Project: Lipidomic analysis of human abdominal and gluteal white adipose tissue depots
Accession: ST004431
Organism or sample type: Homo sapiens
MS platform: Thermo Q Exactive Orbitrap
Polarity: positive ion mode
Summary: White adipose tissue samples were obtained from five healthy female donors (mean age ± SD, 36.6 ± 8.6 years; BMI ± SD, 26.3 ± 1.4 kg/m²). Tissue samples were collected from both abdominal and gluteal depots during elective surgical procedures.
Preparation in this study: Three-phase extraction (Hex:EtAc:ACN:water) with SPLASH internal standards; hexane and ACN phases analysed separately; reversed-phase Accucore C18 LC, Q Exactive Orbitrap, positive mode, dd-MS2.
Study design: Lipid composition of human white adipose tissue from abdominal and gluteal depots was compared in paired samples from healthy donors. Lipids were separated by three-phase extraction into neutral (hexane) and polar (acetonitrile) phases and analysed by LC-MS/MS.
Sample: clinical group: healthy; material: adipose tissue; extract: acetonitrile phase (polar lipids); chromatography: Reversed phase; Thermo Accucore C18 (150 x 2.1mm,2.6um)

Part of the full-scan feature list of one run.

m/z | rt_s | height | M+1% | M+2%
808.7533 | 1832 | 7.7e4 | - | -
456.3177 | 1832 | 4.9e4 | - | -
261.0775 | 1835 | 1.7e5 | - | -
333.3007 | 1835 | 9.1e4 | - | -
426.2192 | 1835 | 8.2e4 | - | -
488.3597 | 1835 | 6.9e4 | - | -
283.2639 | 1840 | 1.8e5 | - | -
303.2901 | 1840 | 6.1e4 | - | -
761.2221 | 1840 | 5.6e4 | - | -
251.1260 | 1840 | 4.9e4 | - | -
267.1726 | 1843 | 1.5e5 | - | -
353.2691 | 1843 | 6.9e4 | - | -
629.5557 | 1843 | 6.7e4 | - | -
891.7861 | 1843 | 5.9e4 | - | -
263.1648 | 1843 | 5.8e4 | - | -
1024.7414 | 1843 | 5.4e4 | - | -
701.7952 | 1846 | 6.2e4 | - | -
497.8320 | 1848 | 6.9e4 | - | -
469.3303 | 1851 | 2.6e5 | - | -
469.3943 | 1851 | 1.2e5 | - | -
876.7397 | 1851 | 6.4e4 | - | -
699.5976 | 1851 | 6.2e4 | - | -
450.3586 | 1851 | 5.6e4 | - | -
295.1526 | 1851 | 4.9e4 | - | -
878.7439 | 1854 | 1.2e5 | - | -
270.3161 | 1856 | 5.9e4 | - | -
518.8846 | 1859 | 7.8e4 | - | -
307.1904 | 1862 | 7.7e4 | - | -
803.5447 | 1862 | 7.4e4 | - | -
282.2799 | 1862 | 7.1e4 | - | -
670.5636 | 1862 | 5.3e4 | - | -
832.2427 | 1864 | 8.0e4 | - | -
537.3962 | 1864 | 5.9e4 | - | -
341.2326 | 1864 | 5.6e4 | - | -
593.5995 | 1864 | 5.1e4 | - | -
429.2621 | 1867 | 1.7e5 | 37 | -
385.1550 | 1867 | 1.7e5 | - | -
425.3665 | 1867 | 1.1e5 | - | -
678.9040 | 1867 | 6.0e4 | - | -
779.8107 | 1867 | 5.5e4 | - | -
769.7823 | 1867 | 4.7e4 | - | -
357.2042 | 1869 | 5.6e4 | - | -
409.2576 | 1869 | 5.0e4 | - | -
674.4128 | 1872 | 1.7e5 | - | -
293.1736 | 1872 | 9.6e4 | - | -
742.7633 | 1872 | 8.3e4 | - | -
356.3894 | 1872 | 6.5e4 | - | -
475.4158 | 1872 | 5.8e4 | - | -
329.3614 | 1872 | 5.6e4 | - | -
894.8115 | 1872 | 5.5e4 | - | -
315.2538 | 1877 | 1.0e5 | - | -
573.8517 | 1880 | 2.4e5 | - | -
337.2355 | 1880 | 1.0e5 | - | -
880.7638 | 1880 | 7.0e4 | - | -
270.3162 | 1880 | 5.7e4 | - | -
337.2167 | 1883 | 8.1e4 | - | -
270.2148 | 1883 | 6.5e4 | - | -
420.9690 | 1885 | 1.2e5 | - | -
493.1232 | 1885 | 7.0e4 | - | -
679.3678 | 1885 | 6.8e4 | - | -
1090.7325 | 1885 | 5.5e4 | - | -
329.1600 | 1885 | 5.2e4 | - | -
394.3026 | 1888 | 2.3e5 | - | -
256.2642 | 1888 | 1.6e5 | - | -
295.2127 | 1888 | 7.2e4 | - | -
269.1367 | 1888 | 6.8e4 | - | -
409.3731 | 1888 | 5.9e4 | - | -
459.3034 | 1891 | 8.3e4 | - | -
682.8913 | 1891 | 5.3e4 | - | -
317.3057 | 1891 | 5.3e4 | - | -
546.8327 | 1893 | 4.1e5 | - | -
616.8172 | 1893 | 2.3e5 | - | -
309.2048 | 1893 | 1.9e5 | - | -
886.7695 | 1893 | 1.5e5 | - | -
285.2431 | 1893 | 9.1e4 | - | -
659.5151 | 1893 | 6.9e4 | - | -
481.2850 | 1893 | 6.3e4 | - | -
684.4910 | 1893 | 5.8e4 | - | -
328.2489 | 1893 | 5.8e4 | - | -
470.3340 | 1896 | 9.1e4 | - | -
956.7554 | 1896 | 8.0e4 | - | -
269.1749 | 1896 | 6.6e4 | - | -
559.5186 | 1896 | 6.4e4 | - | -
760.9052 | 1896 | 6.2e4 | - | -
504.3211 | 1896 | 6.1e4 | - | -
474.3800 | 1896 | 5.9e4 | - | -
263.1648 | 1896 | 5.2e4 | - | -
810.7200 | 1896 | 5.0e4 | - | -
453.3266 | 1899 | 1.8e5 | - | -
483.4100 | 1899 | 1.5e5 | - | -
283.1527 | 1899 | 6.5e4 | - | -
367.2467 | 1899 | 6.3e4 | - | -
618.3501 | 1901 | 2.5e5 | 35 | -
864.7662 | 1901 | 2.1e5 | - | -
604.7914 | 1901 | 1.1e5 | - | -
265.2170 | 1901 | 1.1e5 | - | -
839.7537 | 1901 | 1.0e5 | - | -
625.8515 | 1901 | 1.0e5 | - | -
552.1985 | 1901 | 9.1e4 | - | -
267.1581 | 1901 | 8.4e4 | - | -
260.9496 | 1901 | 8.3e4 | - | -
794.8195 | 1901 | 6.0e4 | - | -
478.8451 | 1904 | 4.1e5 | - | -
684.8047 | 1904 | 2.0e5 | - | -
892.7975 | 1904 | 1.3e5 | - | -
820.7797 | 1904 | 1.3e5 | - | -
571.4621 | 1904 | 1.2e5 | - | -
867.7848 | 1904 | 1.1e5 | - | -
439.8730 | 1904 | 1.1e5 | - | -
377.3273 | 1904 | 1.0e5 | - | -
740.7665 | 1904 | 1.0e5 | - | -
381.2258 | 1904 | 9.6e4 | - | -
427.2462 | 1904 | 7.6e4 | - | -
876.7398 | 1904 | 6.9e4 | - | -
1168.7487 | 1904 | 6.4e4 | - | -
413.2386 | 1904 | 5.8e4 | - | -
614.8201 | 1907 | 3.4e5 | - | -
474.3076 | 1907 | 3.0e5 | - | -
548.8297 | 1907 | 2.5e5 | - | -
709.8265 | 1907 | 1.9e5 | - | -
391.1081 | 1907 | 1.8e5 | - | -
600.4695 | 1907 | 1.8e5 | - | -
954.7573 | 1907 | 1.2e5 | - | -
336.3115 | 1907 | 1.2e5 | - | -
693.8384 | 1907 | 1.1e5 | - | -
804.8500 | 1907 | 7.7e4 | - | -
614.9036 | 1907 | 7.2e4 | - | -
409.2575 | 1907 | 6.3e4 | - | -
255.1961 | 1907 | 5.9e4 | - | -
350.0642 | 1907 | 5.4e4 | - | -
354.8952 | 1909 | 3.9e5 | - | -
818.7826 | 1909 | 2.1e5 | - | -
284.9108 | 1909 | 2.0e5 | - | -
752.7921 | 1909 | 1.7e5 | - | -
631.8105 | 1909 | 1.0e5 | - | -
370.2958 | 1909 | 6.5e4 | - | -
271.1159 | 1909 | 6.5e4 | - | -
774.2746 | 1909 | 6.1e4 | - | -
505.8644 | 1912 | 2.8e5 | - | -
750.7951 | 1912 | 2.5e5 | - | -
455.3145 | 1912 | 1.6e5 | - | -
522.3862 | 1912 | 9.5e4 | - | -
371.1021 | 1912 | 9.1e4 | - | -
810.7525 | 1912 | 7.5e4 | - | -
303.2900 | 1912 | 5.9e4 | - | -
480.8420 | 1915 | 2.6e5 | - | -
369.8887 | 1915 | 1.9e5 | - | -
488.9569 | 1915 | 1.7e5 | - | -
308.2803 | 1915 | 1.1e5 | - | -
836.7350 | 1915 | 1.1e5 | - | -
416.3548 | 1915 | 8.2e4 | - | -
291.1951 | 1915 | 7.1e4 | - | -
436.8594 | 1915 | 6.7e4 | - | -
336.2388 | 1915 | 5.8e4 | - | -
326.3425 | 1915 | 5.7e4 | - | -
682.8075 | 1917 | 2.9e5 | - | -
888.7672 | 1917 | 1.1e5 | - | -
489.8771 | 1917 | 1.1e5 | - | -
497.4257 | 1917 | 9.0e4 | - | -
252.0508 | 1917 | 8.9e4 | - | -
660.2922 | 1917 | 7.5e4 | - | -
305.1730 | 1917 | 6.2e4 | - | -
701.7947 | 1917 | 5.5e4 | - | -
425.2160 | 1920 | 3.2e5 | - | -
584.4748 | 1920 | 1.9e5 | - | -
251.1631 | 1920 | 8.9e4 | - | -
601.4725 | 1920 | 8.3e4 | - | -
336.1295 | 1923 | 3.2e5 | - | -
687.2032 | 1923 | 7.6e4 | - | -
409.2726 | 1923 | 6.7e4 | - | -
765.8379 | 1923 | 6.3e4 | - | -
319.2851 | 1925 | 1.1e5 | - | -
363.3114 | 1925 | 9.4e4 | - | -
404.3017 | 1925 | 8.1e4 | - | -
335.2567 | 1925 | 7.0e4 | - | -
353.2306 | 1925 | 7.0e4 | - | -
418.3497 | 1925 | 6.1e4 | - | -
267.1962 | 1928 | 4.9e5 | - | -
615.4875 | 1928 | 8.9e4 | - | -
306.2432 | 1928 | 5.8e4 | - | -
284.9940 | 1931 | 1.6e5 | - | -
252.1894 | 1931 | 1.2e5 | - | -
546.9160 | 1931 | 8.8e4 | - | -
313.1628 | 1931 | 5.4e4 | - | -
442.3024 | 1933 | 2.4e5 | - | -
325.2929 | 1933 | 2.0e5 | - | -
557.4465 | 1933 | 8.9e4 | - | -
532.9003 | 1933 | 6.6e4 | - | -
779.8115 | 1933 | 6.2e4 | - | -
422.8828 | 1936 | 5.7e5 | - | -
644.4959 | 1936 | 1.3e5 | - | -
283.2266 | 1936 | 6.8e4 | - | -
481.2850 | 1936 | 5.9e4 | - | -
852.7316 | 1936 | 5.8e4 | - | -
490.8706 | 1939 | 4.4e5 | - | -
252.9979 | 1939 | 1.9e5 | - | -
513.4205 | 1939 | 1.0e5 | - | -
450.8967 | 1939 | 9.5e4 | - | -
453.3992 | 1939 | 9.2e4 | - | -
329.1599 | 1939 | 6.3e4 | - | -
474.3798 | 1939 | 6.3e4 | - | -
325.2377 | 1939 | 6.2e4 | - | -
275.2588 | 1941 | 1.6e5 | - | -
312.3269 | 1941 | 1.5e5 | - | -
388.3433 | 1941 | 1.0e5 | - | -
464.9126 | 1941 | 8.7e4 | - | -
299.1475 | 1941 | 7.9e4 | - | -
541.4520 | 1941 | 7.6e4 | - | -
586.8717 | 1941 | 7.2e4 | - | -
270.3161 | 1941 | 7.0e4 | - | -
654.5688 | 1941 | 6.5e4 | - | -
328.0822 | 1944 | 2.7e5 | - | -
280.1632 | 1944 | 2.5e5 | - | -
257.1002 | 1944 | 8.6e4 | - | -
488.3594 | 1944 | 7.3e4 | - | -
335.2214 | 1944 | 7.2e4 | - | -
255.1595 | 1944 | 7.0e4 | - | -
331.0029 | 1947 | 4.0e5 | - | -
641.8391 | 1947 | 2.3e5 | - | -
289.1782 | 1947 | 9.8e4 | - | -
1022.7450 | 1947 | 8.7e4 | - | -
893.8016 | 1947 | 8.5e4 | - | -
711.8239 | 1947 | 7.5e4 | - | -
643.8364 | 1947 | 7.2e4 | - | -
537.3961 | 1947 | 6.5e4 | - | -
263.1647 | 1947 | 6.0e4 | - | -
629.5558 | 1947 | 5.6e4 | - | -
313.2744 | 1949 | 3.3e5 | - | -
437.8764 | 1949 | 3.2e5 | - | -
777.8140 | 1949 | 1.6e5 | - | -
845.8014 | 1949 | 1.2e5 | - | -
421.8894 | 1949 | 1.1e5 | - | -
273.2625 | 1949 | 1.1e5 | - | -
913.7880 | 1949 | 1.0e5 | - | -
507.8608 | 1949 | 9.2e4 | - | -
575.8488 | 1949 | 8.2e4 | - | -
291.1945 | 1949 | 7.6e4 | - | -
319.2252 | 1949 | 6.7e4 | - | -
493.1230 | 1949 | 6.7e4 | - | -
760.9035 | 1949 | 6.2e4 | - | -
626.8459 | 1952 | 3.1e5 | - | -
350.9879 | 1952 | 2.1e5 | - | -
348.9910 | 1952 | 2.0e5 | - | -
311.9298 | 1952 | 2.0e5 | - | -
342.3739 | 1952 | 1.7e5 | - | -
311.2570 | 1952 | 1.1e5 | - | -
624.9319 | 1952 | 9.5e4 | - | -
981.7759 | 1952 | 8.7e4 | - | -
828.8113 | 1954 | 6.0e5 | - | -
583.8804 | 1954 | 5.9e5 | - | -
259.1330 | 1954 | 5.6e5 | - | -
896.7981 | 1954 | 5.2e5 | - | -
651.8679 | 1954 | 5.0e5 | - | -
379.9174 | 1954 | 4.3e5 | - | -
964.7857 | 1954 | 4.1e5 | - | -
299.1109 | 1954 | 4.1e5 | - | -
719.8552 | 1954 | 4.0e5 | - | -
332.3319 | 1954 | 3.1e5 | 29 | -
694.8336 | 1954 | 2.8e5 | - | -
340.3582 | 1954 | 2.4e5 | - | -
830.8089 | 1954 | 1.8e5 | - | -
898.7964 | 1954 | 1.6e5 | - | -
663.8566 | 1954 | 1.6e5 | - | -
281.1738 | 1954 | 1.6e5 | - | -
294.2410 | 1954 | 1.5e5 | - | -
966.7840 | 1954 | 1.4e5 | - | -
258.1366 | 1954 | 1.3e5 | - | -
303.1584 | 1954 | 1.0e5 | - | -
623.3053 | 1954 | 9.7e4 | - | -
362.2264 | 1954 | 7.8e4 | - | -
423.2000 | 1957 | 6.2e5 | 24 | -
460.9252 | 1957 | 6.0e5 | - | -
1076.7957 | 1957 | 5.3e5 | - | -
771.3534 | 1957 | 5.2e5 | - | -
805.3472 | 1957 | 5.0e5 | - | -
873.3346 | 1957 | 5.0e5 | - | -
365.1060 | 1957 | 4.8e5 | - | -
839.3412 | 1957 | 4.7e5 | - | -
737.3598 | 1957 | 4.7e5 | - | -
596.9003 | 1957 | 4.3e5 | - | -
1144.7838 | 1957 | 4.2e5 | - | -
474.9410 | 1957 | 4.1e5 | - | -
765.8376 | 1957 | 3.9e5 | - | -
365.2780 | 1957 | 3.7e5 | - | -
855.8298 | 1957 | 3.6e5 | - | -
542.9287 | 1957 | 3.5e5 | - | -
787.8423 | 1957 | 3.4e5 | - | -
935.8065 | 1957 | 3.3e5 | - | -
703.3659 | 1957 | 3.3e5 | - | -
664.8872 | 1957 | 3.2e5 | - | -
343.2960 | 1957 | 3.2e5 | - | -
392.9375 | 1957 | 3.1e5 | - | -
384.2082 | 1957 | 3.1e5 | - | -
1032.7728 | 1957 | 3.1e5 | - | -
732.8750 | 1957 | 3.0e5 | - | -
833.8254 | 1957 | 3.0e5 | - | -
923.8164 | 1957 | 2.9e5 | - | -
697.8506 | 1957 | 2.9e5 | - | -
731.8440 | 1957 | 2.8e5 | - | -
867.8190 | 1957 | 2.7e5 | - | -
610.9158 | 1957 | 2.7e5 | - | -
799.8312 | 1957 | 2.7e5 | - | -
901.8125 | 1957 | 2.6e5 | - | -
847.3327 | 1957 | 2.6e5 | - | -
259.1521 | 1957 | 2.4e5 | - | -
406.9534 | 1957 | 2.4e5 | - | -
1100.7601 | 1957 | 2.4e5 | - | -
678.9031 | 1957 | 2.2e5 | - | -
779.3457 | 1957 | 2.2e5 | - | -
746.8907 | 1957 | 2.1e5 | - | -
479.2626 | 1957 | 2.0e5 | - | -
814.8775 | 1957 | 2.0e5 | - | -
991.8038 | 1957 | 2.0e5 | - | -
284.3317 | 1957 | 1.9e5 | - | -
417.3464 | 1957 | 1.9e5 | - | -
868.8532 | 1957 | 1.9e5 | - | -
1168.7484 | 1957 | 1.7e5 | - | -
651.3364 | 1957 | 1.6e5 | - | -
261.1108 | 1957 | 1.6e5 | - | -
600.8858 | 1957 | 1.4e5 | - | -
457.2773 | 1957 | 1.4e5 | - | -
921.8327 | 1957 | 1.2e5 | - | -
271.1887 | 1957 | 1.2e5 | - | -
315.1786 | 1957 | 1.1e5 | - | -
1034.7711 | 1957 | 1.0e5 | - | -
331.2098 | 1957 | 1.0e5 | - | -
301.1625 | 1957 | 8.6e4 | - | -
317.1946 | 1957 | 6.3e4 | - | -
273.1678 | 1960 | 6.0e5 | 15 | -
718.8383 | 1960 | 5.8e5 | - | -
786.8258 | 1960 | 5.2e5 | - | -
528.9129 | 1960 | 5.0e5 | - | -
854.8130 | 1960 | 3.7e5 | - | -
351.0999 | 1960 | 3.6e5 | 26 | -
812.8325 | 1960 | 3.4e5 | 62 | -
922.8010 | 1960 | 3.4e5 | - | -
880.8203 | 1960 | 3.3e5 | 61 | -
310.9133 | 1960 | 2.8e5 | - | -
744.8454 | 1960 | 2.8e5 | 67 | -
800.8623 | 1960 | 2.7e5 | - | -
990.7880 | 1960 | 2.6e5 | - | -
255.9784 | 1960 | 2.5e5 | - | -
807.8226 | 1960 | 2.3e5 | - | -
1058.7755 | 1960 | 2.1e5 | 86 | -
841.8169 | 1960 | 2.0e5 | - | -
773.8291 | 1960 | 2.0e5 | - | -
304.1550 | 1960 | 1.9e5 | - | -
819.8514 | 1960 | 1.8e5 | - | -
459.9412 | 1960 | 1.8e5 | - | -
257.1475 | 1960 | 1.7e5 | - | -
909.8035 | 1960 | 1.7e5 | - | -
257.1366 | 1960 | 1.7e5 | - | -
739.8351 | 1960 | 1.6e5 | - | -
936.8403 | 1960 | 1.4e5 | - | -
257.1630 | 1960 | 1.4e5 | - | -
317.1154 | 1960 | 1.3e5 | - | -
751.8633 | 1960 | 1.2e5 | - | -
705.8423 | 1960 | 1.1e5 | - | -
261.1312 | 1960 | 1.1e5 | - | -
774.3315 | 1960 | 6.8e4 | - | -
708.8211 | 1962 | 5.6e5 | - | -
272.9451 | 1962 | 5.4e5 | - | -
776.8083 | 1962 | 4.5e5 | - | -
844.7954 | 1962 | 3.8e5 | - | -
408.9205 | 1962 | 3.7e5 | 20 | 12
912.7832 | 1962 | 3.3e5 | - | -
476.9083 | 1962 | 2.7e5 | - | -
340.9325 | 1962 | 2.7e5 | - | -
399.1788 | 1962 | 2.4e5 | - | -
544.8955 | 1962 | 2.3e5 | - | -
980.7703 | 1962 | 2.2e5 | - | -
875.8110 | 1962 | 1.8e5 | - | -
588.8207 | 1962 | 1.1e5 | - | -
520.8332 | 1962 | 1.0e5 | - | -
384.8577 | 1962 | 9.3e4 | - | -
884.8343 | 1962 | 9.1e4 | - | -
316.8700 | 1962 | 8.4e4 | - | -
439.1739 | 1962 | 7.0e4 | - | -
612.8827 | 1965 | 1.9e5 | - | -
680.8696 | 1965 | 1.5e5 | - | -
748.8573 | 1965 | 1.4e5 | - | -
816.8455 | 1965 | 1.3e5 | - | -
760.5869 | 1965 | 7.3e4 | - | -
952.8230 | 1965 | 7.3e4 | - | -
258.1109 | 1965 | 5.9e4 | - | -
918.7415 | 1965 | 4.5e4 | - | -
314.0982 | 1968 | 9.6e4 | - | -
292.1720 | 1968 | 9.3e4 | - | -
602.8568 | 1968 | 4.1e4 | - | -
550.8528 | 1971 | 1.3e5 | 23 | -
578.8038 | 1971 | 1.3e5 | - | -
254.1395 | 1971 | 1.2e5 | - | -
646.7903 | 1971 | 1.1e5 | - | -
618.8402 | 1971 | 1.0e5 | - | -
686.8273 | 1971 | 9.6e4 | - | -
714.7787 | 1971 | 9.3e4 | - | -
754.8140 | 1971 | 8.1e4 | - | -
782.7673 | 1971 | 6.7e4 | - | -
252.1239 | 1971 | 6.2e4 | - | -
822.8006 | 1971 | 5.9e4 | - | -
